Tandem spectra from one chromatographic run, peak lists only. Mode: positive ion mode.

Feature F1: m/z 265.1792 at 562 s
119.085 = 30; 145.101 = 50; 159.117 = 44; 163.111 = 28; 173.096 = 27; 187.111 = 40; 191.106 = 39; 201.163 = 29; 205.122 = 67; 219.174 = 56; 229.158 = 52; 233.117 = 37; 247.169 = 100; 265.180 = 51

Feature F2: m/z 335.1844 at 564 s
95.085 = 39; 107.085 = 38; 109.101 = 30; 119.085 = 33; 133.101 = 30; 135.080 = 29; 145.101 = 35; 157.101 = 29; 243.137 = 31; 277.143 = 48; 303.159 = 51; 317.174 = 37; 317.210 = 33; 335.183 = 100

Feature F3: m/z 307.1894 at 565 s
81.070 = 45; 95.085 = 41; 107.085 = 56; 109.065 = 41; 119.085 = 41; 121.101 = 42; 145.101 = 41; 149.133 = 41; 161.096 = 48; 173.096 = 43; 187.111 = 48; 230.162 = 60; 289.179 = 68; 307.189 = 100

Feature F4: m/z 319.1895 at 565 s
95.086 = 25; 109.101 = 25; 121.101 = 27; 133.101 = 24; 145.101 = 28; 159.117 = 27; 199.148 = 25; 203.106 = 24; 259.169 = 28; 273.184 = 29; 287.163 = 33; 301.179 = 51; 301.215 = 37; 319.189 = 100

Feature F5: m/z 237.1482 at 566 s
119.085 = 26; 121.101 = 26; 131.085 = 28; 133.101 = 30; 135.117 = 16; 159.117 = 95; 161.132 = 89; 173.132 = 24; 177.127 = 44; 187.111 = 19; 191.143 = 34; 205.122 = 100; 219.138 = 94; 237.148 = 54

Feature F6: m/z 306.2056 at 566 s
84.081 = 17; 95.049 = 13; 105.070 = 12; 119.085 = 15; 126.091 = 18; 133.101 = 11; 145.101 = 10; 156.102 = 18; 161.096 = 19; 173.096 = 10; 187.111 = 18; 211.148 = 14; 229.158 = 100; 288.195 = 10

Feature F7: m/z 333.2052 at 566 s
81.070 = 19; 91.054 = 30; 95.085 = 19; 105.070 = 18; 107.085 = 21; 119.085 = 22; 133.101 = 21; 145.101 = 18; 157.101 = 19; 159.117 = 16; 213.127 = 18; 287.196 = 18; 315.195 = 36; 333.207 = 100

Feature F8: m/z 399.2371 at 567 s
81.070 = 14; 83.085 = 21; 97.101 = 65; 107.085 = 21; 109.101 = 100; 119.085 = 12; 125.096 = 78; 135.080 = 10; 155.106 = 11; 171.102 = 11; 173.117 = 21; 189.112 = 64; 227.127 = 76; 399.237 = 76

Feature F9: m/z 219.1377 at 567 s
105.070 = 4; 119.085 = 4; 131.085 = 7; 145.101 = 8; 159.080 = 6; 159.117 = 18; 173.132 = 5; 177.091 = 11; 187.111 = 10; 190.098 = 6; 191.143 = 5; 201.127 = 5; 204.114 = 9; 219.138 = 100

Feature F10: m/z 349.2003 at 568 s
81.070 = 26; 93.070 = 22; 95.085 = 23; 107.085 = 33; 109.101 = 22; 119.085 = 26; 121.101 = 25; 133.101 = 22; 145.101 = 23; 159.117 = 28; 271.169 = 22; 317.174 = 24; 331.189 = 34; 349.199 = 100

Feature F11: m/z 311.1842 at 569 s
85.065 = 23; 107.086 = 25; 109.065 = 58; 135.080 = 29; 149.096 = 28; 151.075 = 28; 177.091 = 26; 181.086 = 31; 193.122 = 100; 209.117 = 37; 219.138 = 56; 233.154 = 28; 261.148 = 65; 279.159 = 64

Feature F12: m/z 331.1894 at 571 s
93.070 = 32; 95.085 = 15; 107.085 = 17; 109.101 = 15; 119.085 = 17; 133.101 = 16; 151.075 = 18; 197.132 = 15; 203.106 = 19; 271.169 = 17; 285.184 = 20; 299.164 = 14; 313.179 = 36; 331.189 = 100

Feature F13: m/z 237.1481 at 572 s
107.085 = 25; 119.086 = 23; 121.101 = 24; 131.085 = 25; 159.117 = 100; 161.132 = 62; 163.112 = 26; 177.091 = 23; 177.127 = 37; 187.111 = 25; 191.143 = 36; 205.122 = 89; 219.138 = 88; 237.148 = 77

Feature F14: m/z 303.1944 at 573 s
95.085 = 14; 107.085 = 17; 119.085 = 15; 123.080 = 22; 133.101 = 17; 151.075 = 25; 159.117 = 12; 161.096 = 23; 179.106 = 14; 189.127 = 12; 243.137 = 14; 261.148 = 15; 285.184 = 21; 303.195 = 100

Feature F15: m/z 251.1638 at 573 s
119.085 = 4; 131.085 = 9; 133.101 = 3; 145.101 = 11; 173.132 = 48; 177.091 = 3; 191.106 = 3; 191.143 = 11; 219.138 = 100; 251.163 = 11

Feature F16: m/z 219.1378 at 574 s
117.070 = 8; 119.086 = 10; 131.085 = 15; 145.101 = 20; 159.080 = 13; 159.117 = 26; 173.096 = 7; 173.132 = 33; 177.091 = 13; 187.112 = 9; 191.143 = 12; 201.091 = 8; 201.126 = 10; 219.138 = 100

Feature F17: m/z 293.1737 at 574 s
95.085 = 25; 107.085 = 25; 145.101 = 31; 159.117 = 34; 173.133 = 31; 177.091 = 28; 187.148 = 23; 201.127 = 24; 215.143 = 26; 233.153 = 64; 261.148 = 100; 275.164 = 38; 275.200 = 23; 293.174 = 70

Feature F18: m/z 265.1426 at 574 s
121.101 = 4; 131.085 = 4; 135.080 = 6; 145.101 = 6; 149.096 = 5; 159.080 = 5; 159.117 = 5; 163.111 = 7; 173.096 = 6; 191.106 = 100; 205.122 = 10; 233.117 = 12; 247.132 = 6; 265.143 = 10

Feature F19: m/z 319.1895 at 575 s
107.085 = 24; 109.101 = 25; 119.086 = 22; 145.101 = 23; 157.101 = 21; 159.117 = 27; 171.116 = 22; 259.133 = 21; 273.184 = 32; 283.168 = 19; 287.164 = 34; 301.179 = 44; 301.215 = 23; 319.189 = 100

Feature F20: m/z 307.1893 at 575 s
107.086 = 26; 109.064 = 26; 119.085 = 30; 121.101 = 38; 131.086 = 26; 133.101 = 28; 147.116 = 24; 159.117 = 27; 167.070 = 100; 189.127 = 51; 247.168 = 25; 261.185 = 34; 289.179 = 93; 307.189 = 58

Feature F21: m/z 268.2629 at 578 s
81.070 = 8; 95.086 = 11; 105.070 = 6; 109.101 = 10; 119.085 = 7; 120.089 = 7; 133.101 = 8; 145.100 = 7; 176.115 = 9; 236.097 = 9; 236.136 = 9; 250.151 = 11; 250.188 = 8; 268.264 = 100

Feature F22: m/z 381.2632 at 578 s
79.054 = 26; 81.070 = 78; 91.054 = 43; 93.070 = 28; 95.085 = 43; 97.065 = 16; 105.070 = 68; 107.086 = 20; 109.101 = 15; 119.085 = 47; 121.101 = 30; 143.070 = 14; 147.117 = 100; 210.185 = 35

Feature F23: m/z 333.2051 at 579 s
91.054 = 30; 95.086 = 19; 107.085 = 29; 119.085 = 24; 121.101 = 23; 159.117 = 20; 171.117 = 23; 185.096 = 75; 199.111 = 19; 273.183 = 22; 287.200 = 21; 297.184 = 24; 315.195 = 55; 333.208 = 100

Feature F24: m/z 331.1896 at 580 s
83.049 = 20; 101.059 = 20; 111.044 = 79; 115.075 = 32; 129.054 = 32; 143.070 = 24; 153.127 = 28; 197.132 = 22; 267.174 = 27; 271.169 = 22; 285.184 = 22; 299.163 = 26; 313.179 = 46; 331.189 = 100

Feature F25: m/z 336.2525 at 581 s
98.096 = 46; 116.107 = 43; 119.085 = 10; 121.101 = 19; 135.117 = 11; 199.148 = 13; 235.168 = 16; 283.205 = 30; 301.179 = 10; 301.215 = 90; 304.226 = 11; 319.190 = 17; 319.225 = 100; 336.253 = 55

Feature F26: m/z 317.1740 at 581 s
119.085 = 21; 121.101 = 20; 133.101 = 22; 157.100 = 20; 159.117 = 19; 171.116 = 19; 173.096 = 20; 197.132 = 25; 243.138 = 19; 271.169 = 26; 285.148 = 21; 299.163 = 31; 299.199 = 27; 317.173 = 100

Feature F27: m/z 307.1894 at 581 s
81.070 = 35; 93.070 = 38; 95.085 = 48; 109.065 = 40; 119.085 = 43; 121.101 = 42; 133.101 = 41; 135.080 = 34; 145.101 = 38; 173.132 = 35; 187.112 = 36; 201.126 = 37; 289.179 = 64; 307.189 = 100

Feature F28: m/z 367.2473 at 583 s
81.070 = 19; 83.049 = 22; 93.070 = 15; 95.085 = 17; 97.065 = 27; 107.085 = 17; 109.065 = 15; 109.101 = 100; 119.085 = 21; 121.101 = 16; 133.101 = 23; 145.101 = 17; 159.117 = 16; 181.086 = 27

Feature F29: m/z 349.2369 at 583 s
81.070 = 29; 105.070 = 30; 119.085 = 31; 131.085 = 40; 133.101 = 31; 145.101 = 41; 159.116 = 38; 173.132 = 46; 215.179 = 100; 229.195 = 55; 233.117 = 30; 239.179 = 57; 257.190 = 89; 349.237 = 49

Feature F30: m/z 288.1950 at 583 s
106.065 = 3; 125.096 = 26; 146.096 = 11; 162.128 = 8; 164.106 = 5; 172.112 = 17; 200.143 = 100; 218.154 = 56; 232.169 = 7; 288.196 = 11

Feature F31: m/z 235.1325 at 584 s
95.085 = 9; 105.070 = 12; 119.086 = 15; 133.101 = 11; 147.080 = 11; 147.116 = 12; 161.096 = 13; 161.132 = 8; 175.075 = 19; 175.111 = 27; 179.070 = 10; 189.127 = 14; 217.122 = 100; 235.132 = 59

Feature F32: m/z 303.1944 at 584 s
95.085 = 28; 107.085 = 22; 119.085 = 27; 133.101 = 22; 145.101 = 22; 157.101 = 21; 159.116 = 23; 183.116 = 21; 197.132 = 22; 243.137 = 44; 243.174 = 21; 285.148 = 23; 285.184 = 62; 303.194 = 100

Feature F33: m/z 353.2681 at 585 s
81.070 = 11; 85.101 = 100; 95.085 = 15; 105.070 = 12; 119.085 = 14; 131.085 = 11; 159.117 = 14; 161.132 = 17; 173.132 = 17; 185.132 = 14; 287.236 = 18; 299.236 = 21; 317.247 = 28; 335.254 = 15

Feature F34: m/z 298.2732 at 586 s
81.070 = 12; 95.086 = 14; 107.085 = 9; 109.101 = 7; 119.085 = 7; 121.101 = 9; 123.117 = 4; 133.101 = 6; 137.096 = 8; 207.102 = 15; 228.110 = 6; 250.253 = 9; 280.232 = 5; 280.263 = 100

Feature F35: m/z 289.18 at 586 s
95.085 = 18; 109.065 = 18; 145.101 = 18; 151.111 = 23; 159.117 = 16; 171.116 = 21; 173.096 = 19; 187.112 = 23; 189.127 = 27; 215.106 = 17; 229.122 = 20; 229.158 = 25; 271.169 = 40; 289.179 = 100

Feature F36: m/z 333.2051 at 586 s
81.070 = 17; 93.069 = 18; 95.085 = 16; 105.070 = 17; 107.085 = 18; 121.101 = 15; 133.101 = 17; 135.080 = 20; 145.101 = 15; 287.199 = 16; 297.184 = 14; 301.179 = 14; 315.194 = 34; 333.208 = 100

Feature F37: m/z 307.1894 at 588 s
95.085 = 54; 97.065 = 41; 107.085 = 42; 109.065 = 47; 113.096 = 62; 119.085 = 45; 133.101 = 43; 155.106 = 100; 205.122 = 51; 249.148 = 53; 261.184 = 87; 275.164 = 72; 289.179 = 72; 307.189 = 71

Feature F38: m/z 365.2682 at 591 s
93.070 = 44; 95.085 = 59; 97.101 = 100; 105.070 = 38; 107.085 = 54; 109.101 = 50; 119.085 = 58; 131.085 = 49; 145.101 = 40; 159.117 = 51; 161.132 = 49; 171.116 = 39; 173.132 = 86; 185.132 = 51

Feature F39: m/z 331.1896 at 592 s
81.070 = 19; 93.070 = 18; 95.085 = 20; 105.070 = 17; 107.085 = 17; 109.101 = 15; 119.085 = 21; 131.085 = 16; 157.101 = 16; 271.169 = 29; 285.180 = 19; 299.163 = 23; 313.179 = 39; 331.189 = 100

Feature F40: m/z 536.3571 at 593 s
86.096 = 4; 104.107 = 100; 132.102 = 22; 178.107 = 7; 536.357 = 79

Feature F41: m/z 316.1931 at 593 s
85.065 = 3; 93.070 = 4; 102.091 = 5; 113.042 = 5; 127.057 = 9; 135.117 = 10; 157.104 = 6; 169.104 = 98; 181.122 = 3; 186.131 = 26; 215.110 = 100; 232.136 = 54; 270.188 = 12; 316.194 = 5

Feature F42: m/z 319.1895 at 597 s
93.070 = 34; 95.086 = 37; 107.085 = 41; 109.101 = 30; 119.085 = 38; 121.101 = 45; 135.080 = 53; 145.101 = 37; 171.117 = 37; 261.185 = 32; 287.163 = 47; 301.178 = 46; 301.215 = 69; 319.189 = 100

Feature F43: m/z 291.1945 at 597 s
95.085 = 19; 107.085 = 18; 119.085 = 20; 121.101 = 18; 133.101 = 19; 135.080 = 20; 137.059 = 22; 155.106 = 20; 191.143 = 100; 207.138 = 25; 231.137 = 37; 233.153 = 21; 273.184 = 29; 291.195 = 86

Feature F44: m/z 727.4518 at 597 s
98.096 = 3; 230.191 = 3; 248.200 = 5; 387.263 = 6; 405.275 = 4; 512.334 = 5; 513.339 = 14; 659.405 = 10; 677.415 = 29; 695.426 = 100; 727.451 = 82

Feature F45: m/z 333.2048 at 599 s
81.070 = 10; 95.085 = 10; 104.968 = 10; 107.085 = 10; 109.065 = 9; 109.101 = 12; 119.085 = 13; 121.101 = 12; 157.101 = 9; 175.111 = 9; 287.200 = 10; 301.178 = 12; 315.195 = 21; 333.209 = 100

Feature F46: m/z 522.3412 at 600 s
79.054 = 9; 81.070 = 12; 91.054 = 11; 95.085 = 13; 104.107 = 9; 105.070 = 12; 107.085 = 13; 109.101 = 16; 119.085 = 10; 121.101 = 10; 133.101 = 10; 147.117 = 9; 184.073 = 9; 522.342 = 100

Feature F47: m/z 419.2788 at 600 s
81.070 = 5; 95.086 = 6; 105.070 = 5; 107.085 = 6; 109.101 = 5; 119.086 = 5; 125.096 = 6; 133.101 = 5; 135.080 = 8; 137.096 = 5; 181.122 = 28; 209.117 = 42; 321.168 = 7; 419.280 = 100

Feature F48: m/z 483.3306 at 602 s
81.070 = 30; 83.049 = 45; 93.070 = 27; 95.085 = 45; 107.085 = 29; 109.101 = 34; 121.101 = 32; 125.060 = 100; 133.101 = 33; 135.117 = 48; 143.070 = 52; 145.101 = 27; 447.304 = 27; 465.321 = 53

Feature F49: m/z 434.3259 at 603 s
93.070 = 3; 112.112 = 100; 398.306 = 4; 416.316 = 24; 434.326 = 64

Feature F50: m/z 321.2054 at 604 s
95.085 = 15; 97.065 = 15; 99.044 = 31; 107.085 = 22; 113.096 = 24; 155.106 = 69; 165.091 = 85; 189.127 = 17; 191.143 = 15; 219.138 = 42; 231.138 = 14; 263.164 = 25; 285.221 = 15; 321.206 = 100

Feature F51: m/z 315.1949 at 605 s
93.070 = 16; 107.085 = 18; 109.101 = 20; 119.086 = 16; 121.101 = 14; 145.101 = 15; 159.117 = 14; 199.112 = 15; 239.143 = 21; 257.153 = 15; 269.189 = 15; 279.173 = 16; 297.184 = 40; 315.195 = 100

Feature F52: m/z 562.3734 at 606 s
86.096 = 5; 104.107 = 100; 132.102 = 22; 178.107 = 6; 562.374 = 65

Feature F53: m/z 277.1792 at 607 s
119.085 = 16; 143.085 = 17; 145.101 = 17; 157.101 = 27; 161.096 = 19; 171.117 = 18; 189.091 = 20; 199.148 = 53; 203.106 = 14; 203.143 = 15; 217.159 = 36; 245.153 = 100; 259.169 = 14; 277.182 = 22

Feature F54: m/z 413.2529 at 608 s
81.070 = 19; 83.086 = 19; 93.070 = 12; 95.085 = 12; 97.101 = 53; 107.085 = 33; 109.101 = 100; 115.075 = 90; 125.096 = 82; 135.080 = 21; 153.091 = 18; 173.117 = 19; 203.127 = 41; 413.256 = 64

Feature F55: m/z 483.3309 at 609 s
81.070 = 33; 83.049 = 43; 93.070 = 28; 95.085 = 40; 107.085 = 30; 121.101 = 33; 125.060 = 100; 133.101 = 28; 135.117 = 46; 143.070 = 55; 147.117 = 28; 429.299 = 28; 447.307 = 36; 465.320 = 61

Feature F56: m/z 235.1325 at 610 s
105.070 = 28; 119.085 = 37; 133.065 = 31; 133.101 = 35; 147.117 = 31; 161.096 = 28; 161.132 = 29; 175.111 = 52; 175.148 = 35; 189.164 = 30; 207.138 = 30; 217.122 = 93; 217.157 = 26; 235.132 = 100

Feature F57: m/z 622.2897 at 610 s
81.070 = 6; 91.054 = 6; 105.070 = 6; 107.085 = 10; 109.065 = 6; 119.085 = 7; 145.101 = 6; 147.117 = 11; 450.276 = 6; 506.305 = 18; 524.314 = 51; 590.364 = 12; 604.276 = 10; 622.289 = 100

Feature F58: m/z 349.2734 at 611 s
81.070 = 75; 85.101 = 93; 93.070 = 70; 95.085 = 100; 105.070 = 77; 107.085 = 96; 109.101 = 95; 119.086 = 73; 133.101 = 74; 145.101 = 87; 147.117 = 60; 159.117 = 70; 173.133 = 58; 317.174 = 63

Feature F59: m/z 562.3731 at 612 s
86.096 = 4; 104.107 = 100; 132.102 = 19; 562.374 = 74

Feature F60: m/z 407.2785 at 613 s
81.070 = 27; 83.049 = 47; 93.070 = 26; 95.049 = 36; 109.065 = 20; 109.101 = 100; 121.101 = 27; 123.117 = 23; 135.117 = 25; 145.101 = 21; 151.112 = 22; 155.070 = 24; 159.117 = 25; 193.158 = 45

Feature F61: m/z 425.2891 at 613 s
81.070 = 26; 83.049 = 38; 93.070 = 20; 95.049 = 37; 95.085 = 19; 109.101 = 100; 121.101 = 20; 123.117 = 19; 135.117 = 21; 155.070 = 44; 159.117 = 26; 193.158 = 34; 321.206 = 52; 389.269 = 64

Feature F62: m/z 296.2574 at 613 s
81.070 = 68; 93.070 = 36; 95.085 = 56; 107.085 = 29; 109.101 = 49; 121.101 = 51; 123.117 = 29; 127.112 = 48; 135.117 = 39; 141.127 = 64; 153.128 = 24; 183.138 = 35; 261.220 = 36; 279.231 = 100

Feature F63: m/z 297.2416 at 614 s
81.070 = 48; 95.085 = 44; 107.085 = 29; 109.101 = 80; 121.101 = 36; 123.117 = 38; 137.096 = 33; 141.127 = 40; 142.131 = 34; 149.132 = 42; 184.141 = 22; 233.153 = 25; 279.231 = 100; 280.235 = 26

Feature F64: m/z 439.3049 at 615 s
81.070 = 21; 93.070 = 17; 95.049 = 50; 95.085 = 13; 107.085 = 16; 109.065 = 19; 109.101 = 100; 121.101 = 14; 123.117 = 12; 137.060 = 24; 141.091 = 15; 159.117 = 15; 169.086 = 46; 193.158 = 16

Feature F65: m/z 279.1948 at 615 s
95.085 = 7; 119.085 = 7; 145.101 = 17; 159.117 = 17; 173.132 = 7; 189.127 = 9; 191.106 = 8; 201.163 = 17; 211.148 = 9; 219.142 = 8; 219.174 = 66; 229.158 = 31; 247.169 = 100; 279.195 = 12

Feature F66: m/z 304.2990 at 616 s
80.050 = 5; 91.054 = 31; 212.237 = 19; 304.299 = 100

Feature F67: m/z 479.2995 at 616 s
81.070 = 23; 83.049 = 41; 93.070 = 24; 107.085 = 21; 109.065 = 17; 109.101 = 100; 121.101 = 18; 123.117 = 24; 145.101 = 37; 151.112 = 23; 159.117 = 25; 193.158 = 44; 205.122 = 19; 479.301 = 22

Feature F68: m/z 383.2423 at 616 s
81.070 = 7; 83.086 = 5; 91.054 = 5; 93.070 = 4; 95.085 = 6; 109.101 = 100; 111.080 = 4; 119.085 = 10; 137.096 = 6; 155.106 = 11; 173.117 = 29; 383.243 = 40

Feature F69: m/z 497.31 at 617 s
81.070 = 22; 83.049 = 35; 93.070 = 27; 107.085 = 24; 109.101 = 100; 145.101 = 36; 151.112 = 26; 159.117 = 28; 193.159 = 41; 205.122 = 24; 229.122 = 25; 303.194 = 25; 393.227 = 52; 461.289 = 56

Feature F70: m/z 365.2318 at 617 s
81.070 = 25; 93.070 = 25; 95.085 = 23; 105.070 = 18; 107.085 = 20; 109.101 = 18; 121.101 = 29; 133.101 = 25; 135.117 = 22; 147.117 = 18; 255.175 = 18; 273.184 = 35; 291.196 = 22; 365.234 = 100

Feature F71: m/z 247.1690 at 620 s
105.070 = 9; 119.085 = 12; 124.087 = 18; 131.086 = 12; 145.101 = 43; 159.117 = 36; 173.133 = 13; 187.148 = 10; 191.106 = 19; 201.163 = 33; 205.122 = 12; 219.174 = 11; 229.158 = 9; 247.169 = 100

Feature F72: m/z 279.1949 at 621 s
81.070 = 6; 95.085 = 5; 119.085 = 6; 131.085 = 5; 145.101 = 20; 149.023 = 7; 159.117 = 19; 163.112 = 6; 191.106 = 12; 201.164 = 19; 205.123 = 8; 219.174 = 12; 247.169 = 100; 279.195 = 8

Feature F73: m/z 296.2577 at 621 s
81.070 = 72; 83.086 = 55; 93.070 = 50; 95.085 = 77; 107.085 = 56; 109.101 = 41; 121.101 = 100; 135.117 = 76; 149.133 = 44; 233.226 = 99; 243.210 = 38; 261.220 = 58; 279.231 = 54; 296.261 = 35

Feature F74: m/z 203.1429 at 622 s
81.070 = 1; 105.070 = 1; 119.085 = 4; 133.101 = 3; 143.085 = 2; 145.101 = 1; 147.117 = 2; 157.101 = 6; 159.117 = 2; 161.096 = 3; 161.132 = 3; 170.109 = 11; 185.132 = 28; 203.143 = 100

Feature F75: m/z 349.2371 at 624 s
81.070 = 28; 93.070 = 27; 95.086 = 31; 107.085 = 37; 109.101 = 100; 119.085 = 29; 123.117 = 34; 133.101 = 70; 135.117 = 27; 161.096 = 67; 189.091 = 54; 207.101 = 40; 225.112 = 39; 349.237 = 44

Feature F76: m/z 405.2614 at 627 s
79.054 = 30; 81.070 = 47; 91.054 = 52; 93.070 = 53; 95.085 = 35; 105.070 = 38; 107.086 = 33; 109.101 = 43; 113.060 = 32; 119.086 = 37; 133.101 = 29; 141.091 = 26; 149.023 = 100; 405.263 = 70

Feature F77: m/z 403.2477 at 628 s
95.085 = 76; 105.070 = 28; 107.085 = 22; 109.101 = 18; 119.085 = 26; 133.101 = 100; 137.096 = 25; 149.096 = 17; 151.075 = 23; 161.132 = 45; 169.086 = 35; 177.091 = 17; 385.235 = 15; 403.246 = 24

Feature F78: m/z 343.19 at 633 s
93.070 = 25; 95.085 = 29; 109.101 = 27; 119.086 = 29; 121.101 = 26; 133.101 = 23; 157.101 = 21; 159.116 = 23; 163.075 = 34; 171.116 = 20; 311.163 = 28; 311.200 = 23; 325.216 = 27; 343.189 = 100

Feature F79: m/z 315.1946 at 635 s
81.070 = 13; 95.085 = 16; 105.070 = 11; 107.085 = 15; 121.101 = 11; 133.101 = 12; 145.101 = 11; 157.101 = 15; 171.117 = 12; 185.096 = 12; 255.174 = 13; 283.169 = 23; 297.185 = 12; 315.195 = 100

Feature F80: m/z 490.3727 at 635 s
86.096 = 4; 104.107 = 100; 132.102 = 20; 490.373 = 96

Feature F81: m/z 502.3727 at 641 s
85.101 = 23; 87.044 = 7; 89.060 = 100; 93.070 = 7; 121.065 = 57; 133.086 = 66; 147.080 = 13; 165.091 = 41; 177.112 = 20; 209.117 = 18; 247.205 = 26; 291.231 = 38; 359.206 = 52; 485.347 = 26

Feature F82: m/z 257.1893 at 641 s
95.085 = 18; 105.070 = 24; 123.080 = 22; 131.085 = 48; 133.101 = 40; 135.117 = 38; 145.101 = 30; 159.117 = 16; 161.132 = 22; 171.117 = 19; 173.132 = 100; 201.127 = 19; 215.179 = 26; 257.189 = 64

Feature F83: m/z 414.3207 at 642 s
85.101 = 22; 89.060 = 48; 93.070 = 8; 121.065 = 68; 133.086 = 25; 147.080 = 5; 165.091 = 45; 177.112 = 7; 183.101 = 5; 209.117 = 13; 247.205 = 5; 271.153 = 100; 291.231 = 5; 397.294 = 7

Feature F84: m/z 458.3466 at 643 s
85.101 = 21; 89.060 = 100; 93.070 = 11; 121.065 = 94; 133.086 = 73; 147.080 = 12; 149.096 = 13; 165.091 = 56; 177.112 = 12; 209.117 = 23; 247.205 = 13; 291.231 = 27; 315.180 = 99; 441.321 = 33

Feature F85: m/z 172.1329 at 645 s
81.070 = 5; 83.085 = 7; 89.071 = 4; 93.070 = 3; 95.085 = 6; 109.101 = 100; 111.080 = 4; 119.085 = 9; 130.061 = 4; 137.096 = 5; 155.106 = 16

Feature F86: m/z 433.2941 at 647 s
81.070 = 9; 83.049 = 24; 93.070 = 8; 95.085 = 10; 97.065 = 13; 107.085 = 7; 119.085 = 9; 121.101 = 8; 125.060 = 20; 133.101 = 7; 135.117 = 10; 143.070 = 100; 175.148 = 10; 433.297 = 9

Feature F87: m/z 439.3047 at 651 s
81.070 = 31; 89.060 = 18; 93.070 = 24; 95.049 = 40; 95.085 = 26; 107.085 = 27; 109.065 = 25; 109.101 = 100; 123.117 = 17; 133.101 = 18; 137.060 = 22; 145.101 = 21; 159.117 = 19; 169.086 = 35

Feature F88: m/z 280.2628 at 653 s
81.070 = 87; 83.086 = 53; 95.085 = 100; 97.101 = 41; 109.101 = 74; 121.101 = 30; 123.117 = 39; 133.101 = 35; 135.117 = 25; 147.117 = 30; 161.132 = 27; 245.226 = 82; 263.236 = 95; 280.263 = 67

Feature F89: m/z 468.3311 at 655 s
81.070 = 8; 83.049 = 20; 95.085 = 9; 97.065 = 10; 107.085 = 6; 121.101 = 6; 125.060 = 14; 133.101 = 6; 135.117 = 12; 143.070 = 100; 175.148 = 12; 273.220 = 7; 291.231 = 9; 433.294 = 55

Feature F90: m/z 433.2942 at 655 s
81.070 = 13; 83.049 = 33; 93.070 = 10; 95.085 = 16; 97.065 = 13; 107.085 = 10; 109.101 = 10; 119.085 = 11; 121.101 = 11; 125.059 = 22; 133.101 = 11; 135.117 = 14; 143.070 = 100; 175.148 = 12

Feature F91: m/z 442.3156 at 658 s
85.101 = 10; 87.044 = 8; 117.054 = 100; 121.065 = 11; 165.091 = 12; 221.117 = 3; 247.205 = 4; 291.231 = 7; 299.148 = 15
